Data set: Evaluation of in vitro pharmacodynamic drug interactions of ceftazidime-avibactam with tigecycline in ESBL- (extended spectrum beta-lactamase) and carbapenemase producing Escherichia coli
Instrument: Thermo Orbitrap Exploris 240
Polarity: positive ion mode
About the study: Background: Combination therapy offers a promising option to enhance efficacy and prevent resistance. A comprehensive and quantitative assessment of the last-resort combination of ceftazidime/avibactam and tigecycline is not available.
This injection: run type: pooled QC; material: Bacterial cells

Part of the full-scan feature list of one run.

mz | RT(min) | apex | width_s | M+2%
230.1497 | 8.18 | 2.6e6 | 8 | -
130.0497 | 8.18 | 2.6e6 | 10 | -
174.0872 | 8.18 | 2.4e6 | 7 | -
257.1494 | 8.18 | 2.1e6 | 12 | -
401.2868 | 8.18 | 1.3e6 | 6 | -
169.0970 | 8.18 | 1.2e6 | 6 | -
265.1545 | 8.18 | 1.0e6 | 22 | -
267.1008 | 8.18 | 1.0e6 | 10 | -
148.0603 | 8.18 | 9.8e5 | 9 | -
531.2767 | 8.18 | 9.1e5 | 7 | -
410.2032 | 8.18 | 8.2e5 | 4 | -
267.1085 | 8.18 | 8.0e5 | 6 | -
199.1076 | 8.18 | 6.7e5 | 9 | -
211.1440 | 8.18 | 6.6e5 | 12 | -
146.0810 | 8.18 | 6.6e5 | 13 | -
281.1493 | 8.18 | 6.2e5 | 11 | -
207.0796 | 8.18 | 5.6e5 | 6 | -
291.0972 | 8.20 | 9.4e5 | 6 | -
171.0763 | 8.20 | 6.9e5 | 6 | -
174.0136 | 8.23 | 5.3e6 | 5 | -
82.9447 | 8.23 | 4.3e6 | 5 | -
162.9976 | 8.23 | 3.5e6 | 4 | -
184.9795 | 8.23 | 2.5e6 | 4 | -
263.0975 | 8.23 | 1.5e6 | 5 | -
299.9594 | 8.23 | 1.1e6 | 4 | -
242.9381 | 8.23 | 9.0e5 | 3 | -
279.1312 | 8.23 | 6.2e5 | 5 | -
233.0870 | 8.23 | 5.8e5 | 4 | -
309.9883 | 8.25 | 1.8e6 | 6 | -
252.9669 | 8.25 | 1.4e6 | 5 | -
242.0010 | 8.25 | 7.1e5 | 6 | -
445.9631 | 8.25 | 5.6e5 | 4 | -
692.8334 | 8.26 | 3.7e6 | 7 | 35
616.8143 | 8.26 | 1.4e6 | 8 | -
750.7919 | 8.26 | 1.3e6 | 7 | -
896.7951 | 8.26 | 6.6e5 | 6 | -
556.8590 | 8.28 | 6.5e6 | 7 | 34
624.8461 | 8.28 | 5.3e6 | 7 | 32
702.8622 | 8.28 | 5.1e6 | 6 | 4
160.0343 | 8.28 | 3.7e6 | 9 | -
294.9385 | 8.28 | 3.4e6 | 7 | -
770.8494 | 8.28 | 3.1e6 | 6 | 6
760.8206 | 8.28 | 2.9e6 | 6 | 31
828.8080 | 8.28 | 1.8e6 | 6 | 32
682.8046 | 8.28 | 1.8e6 | 8 | 67
838.8367 | 8.28 | 1.8e6 | 6 | -
296.0089 | 8.28 | 1.6e6 | 7 | -
64.0156 | 8.28 | 1.0e6 | 16 | -
284.9097 | 8.28 | 1.0e6 | 9 | -
312.0403 | 8.28 | 7.2e5 | 7 | -
194.0220 | 8.28 | 6.5e5 | 9 | -
210.0500 | 8.28 | 6.5e5 | 9 | -
298.0246 | 8.28 | 6.3e5 | 7 | -
886.7665 | 8.28 | 5.7e5 | 6 | -
176.0656 | 8.29 | 1.9e6 | 8 | -
162.0499 | 8.29 | 1.4e6 | 8 | -
818.7789 | 8.29 | 9.6e5 | 7 | 60
752.7887 | 8.31 | 9.6e5 | 7 | -
478.8431 | 8.34 | 3.0e6 | 9 | 67
546.8303 | 8.34 | 2.8e6 | 9 | 70
614.8174 | 8.34 | 2.5e6 | 8 | -
604.7887 | 8.34 | 1.2e6 | 9 | -
672.7760 | 8.34 | 1.0e6 | 9 | -
297.1893 | 8.34 | 9.2e5 | 4 | -
674.7727 | 8.34 | 9.0e5 | 9 | -
319.1712 | 8.34 | 7.7e5 | 5 | -
740.7631 | 8.34 | 6.6e5 | 8 | -
742.7603 | 8.34 | 6.4e5 | 8 | -
463.0647 | 8.34 | 6.4e5 | 5 | -
373.0955 | 8.34 | 5.9e5 | 6 | -
410.8558 | 8.35 | 5.0e6 | 11 | 56
342.8683 | 8.35 | 2.6e6 | 7 | -
470.8112 | 8.35 | 1.8e6 | 6 | -
327.0900 | 8.35 | 1.8e6 | 6 | -
468.8143 | 8.35 | 1.7e6 | 6 | -
536.8016 | 8.35 | 1.6e6 | 5 | 92
344.8654 | 8.35 | 1.5e6 | 9 | -
606.7857 | 8.35 | 1.1e6 | 10 | -
395.0774 | 8.35 | 1.1e6 | 6 | -
596.7569 | 8.35 | 1.0e6 | 6 | -
664.7441 | 8.35 | 9.0e5 | 5 | -
423.2686 | 8.35 | 8.8e5 | 6 | -
594.7599 | 8.35 | 8.3e5 | 6 | -
274.8811 | 8.35 | 6.5e5 | 7 | -
472.8082 | 8.35 | 6.2e5 | 6 | -
148.9351 | 8.35 | 6.0e5 | 14 | -
662.7469 | 8.35 | 5.9e5 | 5 | -
732.7313 | 8.35 | 5.8e5 | 5 | -
400.8270 | 8.37 | 2.6e6 | 6 | -
402.8241 | 8.37 | 2.6e6 | 6 | 28
208.8908 | 8.37 | 2.0e6 | 7 | -
392.7953 | 8.37 | 1.7e6 | 6 | -
460.7826 | 8.37 | 1.4e6 | 6 | -
528.7697 | 8.37 | 1.4e6 | 6 | -
458.7856 | 8.37 | 1.1e6 | 6 | -
526.7728 | 8.37 | 1.1e6 | 6 | -
445.2504 | 8.37 | 1.0e6 | 6 | -
334.8366 | 8.37 | 9.6e5 | 6 | -
450.7538 | 8.37 | 9.6e5 | 6 | -
332.8396 | 8.37 | 9.4e5 | 7 | -
518.7410 | 8.37 | 9.2e5 | 6 | -
479.2347 | 8.37 | 8.6e5 | 5 | -
586.7283 | 8.37 | 8.1e5 | 6 | -
394.7924 | 8.37 | 7.9e5 | 6 | -
530.7668 | 8.37 | 6.2e5 | 6 | -
576.6994 | 8.37 | 6.1e5 | 6 | -
654.7155 | 8.37 | 6.0e5 | 6 | -
457.2529 | 8.37 | 5.8e5 | 6 | -
462.7795 | 8.37 | 5.7e5 | 6 | -
520.7380 | 8.37 | 5.6e5 | 6 | -
578.6964 | 8.37 | 5.5e5 | 6 | -
206.8937 | 8.38 | 2.9e6 | 7 | -
390.7983 | 8.38 | 1.4e6 | 6 | -
385.0486 | 8.38 | 1.3e6 | 6 | 35
314.7791 | 8.38 | 1.3e6 | 6 | -
324.8078 | 8.38 | 1.0e6 | 6 | -
256.8205 | 8.38 | 9.9e5 | 7 | -
363.0667 | 8.38 | 9.6e5 | 6 | 29
198.8620 | 8.38 | 9.3e5 | 7 | -
382.7666 | 8.38 | 9.0e5 | 6 | -
440.7251 | 8.38 | 8.2e5 | 6 | -
322.8107 | 8.38 | 8.0e5 | 6 | -
442.7221 | 8.38 | 6.9e5 | 6 | -
452.7510 | 8.38 | 6.5e5 | 6 | -
508.7123 | 8.38 | 6.4e5 | 6 | -
448.7568 | 8.38 | 6.2e5 | 6 | -
510.7093 | 8.38 | 6.0e5 | 6 | -
252.1316 | 8.38 | 5.9e5 | 6 | -
380.7695 | 8.38 | 5.6e5 | 6 | -
305.1080 | 8.40 | 3.7e6 | 8 | -
432.6933 | 8.40 | 1.1e6 | 6 | -
430.6963 | 8.40 | 1.0e6 | 6 | -
196.8649 | 8.40 | 9.5e5 | 7 | -
254.8235 | 8.40 | 8.4e5 | 7 | -
316.7761 | 8.40 | 8.3e5 | 6 | -
312.7820 | 8.40 | 7.5e5 | 6 | -
434.6904 | 8.40 | 5.6e5 | 6 | -
443.0072 | 8.40 | 5.6e5 | 6 | -
70.0650 | 8.41 | 3.7e6 | 9 | -
230.1497 | 8.43 | 3.6e6 | 12 | -
150.0581 | 8.43 | 2.7e6 | 12 | -
118.0861 | 8.44 | 5.5e6 | 11 | -
164.9203 | 8.46 | 1.6e6 | 13 | -
242.1497 | 8.46 | 9.7e5 | 10 | -
435.2710 | 8.46 | 8.3e5 | 10 | -
313.1244 | 8.48 | 1.4e6 | 6 | -
247.1082 | 8.48 | 7.7e5 | 5 | -
319.1713 | 8.48 | 6.0e5 | 6 | -
263.0976 | 8.49 | 2.0e6 | 11 | -
297.1894 | 8.49 | 8.2e5 | 10 | -
331.0849 | 8.49 | 7.4e5 | 7 | -
320.1189 | 8.51 | 9.5e5 | 10 | -
261.0456 | 8.51 | 8.5e5 | 6 | -
142.9384 | 8.51 | 7.4e5 | 19 | -
291.0925 | 8.51 | 7.4e5 | 7 | -
150.0581 | 8.52 | 3.8e6 | 8 | -
379.1949 | 8.52 | 2.1e6 | 6 | -
90.0548 | 8.52 | 1.1e6 | 16 | -
219.0714 | 8.52 | 8.9e5 | 6 | -
401.1768 | 8.52 | 8.1e5 | 7 | -
72.0806 | 8.55 | 4.8e6 | 8 | -
276.1550 | 8.55 | 3.3e6 | 7 | -
298.1370 | 8.55 | 2.7e6 | 8 | -
173.1283 | 8.55 | 9.6e5 | 7 | -
194.1021 | 8.55 | 7.8e5 | 8 | -
400.2075 | 8.55 | 6.1e5 | 5 | -
129.1021 | 8.55 | 5.9e5 | 10 | -
117.0737 | 8.57 | 2.1e6 | 5 | -
90.9765 | 8.57 | 1.1e6 | 5 | -
403.1755 | 8.57 | 9.5e5 | 7 | -
351.1660 | 8.57 | 7.8e5 | 6 | -
228.1704 | 8.58 | 6.3e5 | 44 | -
289.0904 | 8.61 | 1.2e6 | 11 | -
221.0031 | 8.61 | 6.2e5 | 7 | -
325.1479 | 8.61 | 6.1e5 | 6 | -
436.1799 | 8.61 | 5.6e5 | 9 | -
150.0582 | 8.63 | 4.6e6 | 6 | -
458.3332 | 8.63 | 1.1e6 | 9 | -
317.1816 | 8.63 | 7.2e5 | 8 | -
241.1156 | 8.63 | 5.9e5 | 6 | -
269.1503 | 8.63 | 5.8e5 | 6 | -
317.1105 | 8.65 | 1.5e6 | 6 | -
703.3372 | 8.65 | 6.0e5 | 9 | -
115.0865 | 8.65 | 5.9e5 | 33 | -
457.2401 | 8.65 | 5.5e5 | 7 | -
166.0861 | 8.66 | 6.4e6 | 16 | -
227.6548 | 8.66 | 6.6e5 | 25 | -
197.1283 | 8.66 | 5.7e5 | 9 | -
132.0653 | 8.68 | 2.1e6 | 4 | -
117.0738 | 8.69 | 2.3e6 | 10 | -
133.0316 | 8.69 | 1.0e6 | 34 | -
610.3185 | 8.69 | 6.4e5 | 14 | -
459.2555 | 8.71 | 1.0e6 | 12 | -
167.0895 | 8.71 | 7.9e5 | 35 | -
269.1730 | 8.71 | 6.1e5 | 14 | -
401.2867 | 8.72 | 4.8e6 | 11 | -
269.1505 | 8.72 | 1.2e6 | 10 | -
133.1051 | 8.72 | 8.9e5 | 34 | -
296.1351 | 8.72 | 7.0e5 | 6 | -
559.2956 | 8.72 | 5.4e5 | 6 | -
150.0581 | 8.74 | 4.3e6 | 4 | -
445.2289 | 8.74 | 8.8e5 | 18 | -
72.0806 | 8.75 | 6.3e6 | 20 | -
237.0902 | 8.75 | 5.3e6 | 9 | 6
270.1577 | 8.75 | 2.5e6 | 12 | 6
90.0548 | 8.75 | 2.3e6 | 14 | -
391.2372 | 8.75 | 8.2e5 | 9 | -
150.0581 | 8.77 | 4.4e6 | 3 | -
447.2444 | 8.77 | 8.6e5 | 6 | -
346.1968 | 8.77 | 8.0e5 | 9 | -
223.1551 | 8.77 | 6.4e5 | 14 | -
110.0704 | 8.77 | 6.3e5 | 10 | -
364.1612 | 8.78 | 2.1e6 | 10 | -
269.1529 | 8.78 | 1.5e6 | 4 | -
276.1372 | 8.80 | 1.4e6 | 10 | -
332.1813 | 8.82 | 2.3e6 | 6 | -
268.1266 | 8.82 | 1.1e6 | 6 | -
282.1421 | 8.82 | 9.4e5 | 7 | -
203.1388 | 8.82 | 7.6e5 | 32 | -
246.1445 | 8.82 | 6.6e5 | 20 | -
424.2075 | 8.82 | 6.4e5 | 6 | -
260.1603 | 8.83 | 2.9e6 | 6 | -
366.1630 | 8.83 | 2.6e6 | 6 | -
201.1232 | 8.83 | 1.3e6 | 11 | -
86.0599 | 8.83 | 9.0e5 | 8 | -
226.1548 | 8.83 | 7.7e5 | 94 | -
145.0970 | 8.83 | 7.6e5 | 7 | -
269.1105 | 8.85 | 1.9e6 | 6 | -
415.1619 | 8.85 | 1.6e6 | 10 | -
216.1341 | 8.85 | 9.6e5 | 9 | -
275.2074 | 8.86 | 3.9e6 | 40 | -
393.1801 | 8.86 | 3.3e6 | 9 | -
197.0895 | 8.86 | 1.7e6 | 7 | -
189.1232 | 8.86 | 1.7e6 | 35 | -
192.0865 | 8.86 | 1.1e6 | 9 | -
70.0650 | 8.88 | 6.2e6 | 13 | -
150.0581 | 8.88 | 4.7e6 | 12 | -
414.1980 | 8.88 | 3.2e6 | 8 | -
285.1667 | 8.88 | 1.3e6 | 7 | -
263.1387 | 8.88 | 9.2e5 | 35 | -
431.2498 | 8.88 | 7.9e5 | 12 | -
558.2873 | 8.88 | 6.8e5 | 9 | -
120.0806 | 8.89 | 1.7e6 | 34 | -
410.1918 | 8.89 | 9.3e5 | 13 | -
245.1375 | 8.89 | 6.9e5 | 7 | -
227.1000 | 8.91 | 3.3e6 | 8 | -
159.1127 | 8.91 | 1.7e6 | 7 | -
339.1660 | 8.91 | 1.3e6 | 30 | -
289.1867 | 8.91 | 1.0e6 | 14 | -
281.1128 | 8.91 | 9.0e5 | 10 | -
541.3452 | 8.91 | 6.8e5 | 9 | -
253.1181 | 8.92 | 4.7e6 | 7 | -
317.1816 | 8.92 | 1.1e6 | 7 | -
263.1483 | 8.92 | 1.0e6 | 6 | -
272.1603 | 8.92 | 8.8e5 | 10 | -
261.1356 | 8.92 | 7.8e5 | 7 | -
521.2811 | 8.94 | 2.7e6 | 5 | -
543.2633 | 8.94 | 1.4e6 | 5 | -
511.2368 | 8.94 | 1.2e6 | 6 | -
261.1343 | 8.94 | 1.0e6 | 3 | -
299.1001 | 8.94 | 9.4e5 | 7 | -
426.2455 | 8.94 | 8.3e5 | 12 | -
592.3183 | 8.94 | 6.2e5 | 4 | -
251.1407 | 8.95 | 4.2e6 | 13 | -
488.2862 | 8.95 | 3.1e6 | 11 | -
373.2806 | 8.95 | 1.6e6 | 34 | -
354.1630 | 8.95 | 1.3e6 | 5 | -
250.1444 | 8.95 | 1.2e6 | 11 | -
304.2995 | 8.95 | 9.6e5 | 149 | -
94.0619 | 8.95 | 9.3e5 | 8 | -
490.2586 | 8.95 | 8.5e5 | 12 | -
329.1815 | 8.95 | 7.4e5 | 9 | -
359.2530 | 8.95 | 7.1e5 | 7 | -
302.1819 | 8.95 | 6.3e5 | 11 | -
559.3806 | 8.97 | 2.8e6 | 8 | -
176.0915 | 8.97 | 1.6e6 | 6 | -
393.2493 | 8.97 | 8.5e5 | 26 | -
261.0902 | 8.99 | 9.3e5 | 11 | -
122.0581 | 8.99 | 6.5e5 | 11 | -
381.2470 | 9.00 | 6.0e6 | 9 | -
122.0853 | 9.00 | 4.1e6 | 12 | -
122.0986 | 9.00 | 4.1e6 | 5 | -
122.0757 | 9.00 | 2.8e6 | 6 | -
122.0751 | 9.00 | 2.2e6 | 4 | -
361.2717 | 9.00 | 1.6e6 | 14 | -
348.1762 | 9.00 | 1.4e6 | 11 | -
386.2030 | 9.00 | 7.8e5 | 14 | -
360.2618 | 9.00 | 7.5e5 | 14 | -
291.0972 | 9.00 | 6.4e5 | 12 | -
84.0806 | 9.00 | 5.9e5 | 13 | -
519.2290 | 9.02 | 1.6e6 | 6 | -
228.4187 | 9.02 | 1.1e6 | 10 | -
465.2066 | 9.02 | 1.0e6 | 13 | -
341.1219 | 9.02 | 9.3e5 | 4 | -
590.3694 | 9.02 | 7.0e5 | 7 | -
105.0675 | 9.02 | 5.7e5 | 10 | -
424.2074 | 9.03 | 1.6e6 | 6 | -
443.2245 | 9.03 | 1.6e6 | 10 | -
717.5216 | 9.03 | 9.9e5 | 6 | -
144.0630 | 9.03 | 8.7e5 | 6 | -
86.0948 | 9.03 | 5.8e5 | 12 | -
489.2550 | 9.05 | 3.9e6 | 13 | -
521.2813 | 9.05 | 3.6e6 | 4 | -
87.0440 | 9.05 | 1.5e6 | 11 | -
148.0603 | 9.05 | 8.6e5 | 6 | -
539.2817 | 9.05 | 8.6e5 | 12 | -
305.1082 | 9.05 | 6.4e5 | 12 | -
477.2551 | 9.05 | 5.9e5 | 6 | -
575.3027 | 9.06 | 2.4e6 | 5 | -
334.1395 | 9.06 | 1.5e6 | 10 | -
386.1919 | 9.06 | 1.4e6 | 7 | -
104.0729 | 9.06 | 1.3e6 | 10 | -
442.2293 | 9.06 | 9.1e5 | 7 | -
421.2555 | 9.08 | 1.3e6 | 7 | -
228.4161 | 9.08 | 1.2e6 | 13 | -
323.1322 | 9.08 | 5.7e5 | 7 | -
337.1478 | 9.09 | 2.9e6 | 7 | -
244.1290 | 9.09 | 1.9e6 | 6 | -
336.1915 | 9.09 | 1.5e6 | 14 | -
505.2322 | 9.09 | 8.9e5 | 20 | -
596.3031 | 9.09 | 8.8e5 | 12 | -
308.1239 | 9.11 | 2.0e6 | 9 | -
384.1738 | 9.11 | 1.7e6 | 14 | -
473.2349 | 9.11 | 1.5e6 | 7 | -
531.2769 | 9.11 | 1.2e6 | 5 | -
164.0293 | 9.11 | 7.7e5 | 8 | -
193.1315 | 9.11 | 7.3e5 | 5 | -
393.1798 | 9.11 | 6.7e5 | 6 | -
556.2717 | 9.11 | 6.6e5 | 9 | -
70.0638 | 9.11 | 6.4e5 | 11 | -
410.2031 | 9.11 | 6.1e5 | 6 | -
301.1504 | 9.13 | 2.3e6 | 9 | -
283.1397 | 9.13 | 1.6e6 | 9 | -
332.3308 | 9.13 | 1.4e6 | 77 | -
124.0788 | 9.13 | 1.0e6 | 11 | -
84.0443 | 9.13 | 7.0e5 | 7 | -
216.1421 | 9.13 | 6.0e5 | 60 | -
712.3613 | 9.13 | 5.7e5 | 7 | -
414.1981 | 9.14 | 1.7e6 | 11 | -
287.1034 | 9.14 | 1.0e6 | 11 | -
184.0715 | 9.14 | 8.2e5 | 7 | -
218.1152 | 9.14 | 8.0e5 | 11 | -
217.1292 | 9.16 | 1.9e6 | 11 | -
364.1532 | 9.16 | 5.4e5 | 11 | -
424.2075 | 9.17 | 2.6e6 | 6 | -
368.2289 | 9.17 | 2.3e6 | 12 | -
359.1922 | 9.17 | 1.5e6 | 14 | -
306.1656 | 9.17 | 1.0e6 | 11 | -
148.0774 | 9.17 | 7.5e5 | 22 | -
261.1338 | 9.17 | 6.2e5 | 6 | -
70.0650 | 9.19 | 5.4e6 | 13 | -
134.0810 | 9.19 | 2.1e6 | 15 | -
189.0869 | 9.19 | 5.6e5 | 13 | -
521.2812 | 9.20 | 3.8e6 | 5 | -
332.1813 | 9.20 | 2.0e6 | 7 | -
148.0603 | 9.20 | 9.2e5 | 6 | -
262.1415 | 9.20 | 8.8e5 | 6 | -
243.1338 | 9.20 | 7.7e5 | 9 | -
367.1587 | 9.20 | 7.6e5 | 14 | -
622.3284 | 9.20 | 7.6e5 | 6 | -
230.1578 | 9.20 | 6.8e5 | 156 | -
543.2631 | 9.20 | 6.7e5 | 5 | -
98.0599 | 9.20 | 5.8e5 | 14 | -
345.1766 | 9.22 | 2.1e6 | 14 | -
86.0599 | 9.22 | 1.2e6 | 18 | -
237.0903 | 9.22 | 7.6e5 | 10 | -
159.0763 | 9.22 | 6.6e5 | 10 | -
605.3133 | 9.22 | 5.7e5 | 6 | -
176.1028 | 9.23 | 1.3e6 | 14 | -
118.0862 | 9.25 | 6.2e6 | 11 | -
475.2394 | 9.25 | 3.1e6 | 13 | -
322.1428 | 9.25 | 2.6e6 | 13 | 7
121.0688 | 9.25 | 8.3e5 | 10 | -
474.2555 | 9.25 | 6.7e5 | 13 | -
283.1277 | 9.27 | 4.8e6 | 9 | -
357.1766 | 9.27 | 4.1e6 | 12 | -
589.3659 | 9.27 | 2.7e6 | 10 | -
334.1395 | 9.27 | 2.0e6 | 7 | -
318.1657 | 9.27 | 1.9e6 | 15 | -
271.1512 | 9.27 | 9.4e5 | 6 | -
239.1025 | 9.28 | 2.4e6 | 7 | -
345.1880 | 9.28 | 1.0e6 | 7 | -
349.1504 | 9.28 | 9.1e5 | 7 | -
502.3342 | 9.30 | 4.9e6 | 10 | 4
74.0599 | 9.30 | 4.2e6 | 11 | -
403.1756 | 9.30 | 2.7e6 | 7 | 7
219.1338 | 9.30 | 1.6e6 | 66 | -
487.2505 | 9.31 | 1.1e6 | 11 | -
455.2245 | 9.31 | 9.5e5 | 8 | -
146.0810 | 9.31 | 7.9e5 | 24 | -
287.1169 | 9.31 | 6.3e5 | 14 | -
386.1920 | 9.33 | 1.4e6 | 7 | 33
460.3126 | 9.33 | 1.0e6 | 24 | -
398.2395 | 9.33 | 8.3e5 | 16 | -
388.1510 | 9.34 | 2.5e6 | 12 | -
383.2035 | 9.34 | 1.1e6 | 10 | -
581.2954 | 9.37 | 7.4e5 | 7 | -
182.0922 | 9.39 | 4.5e6 | 10 | -
444.3177 | 9.39 | 1.5e6 | 10 | -
724.3726 | 9.39 | 9.4e5 | 8 | -
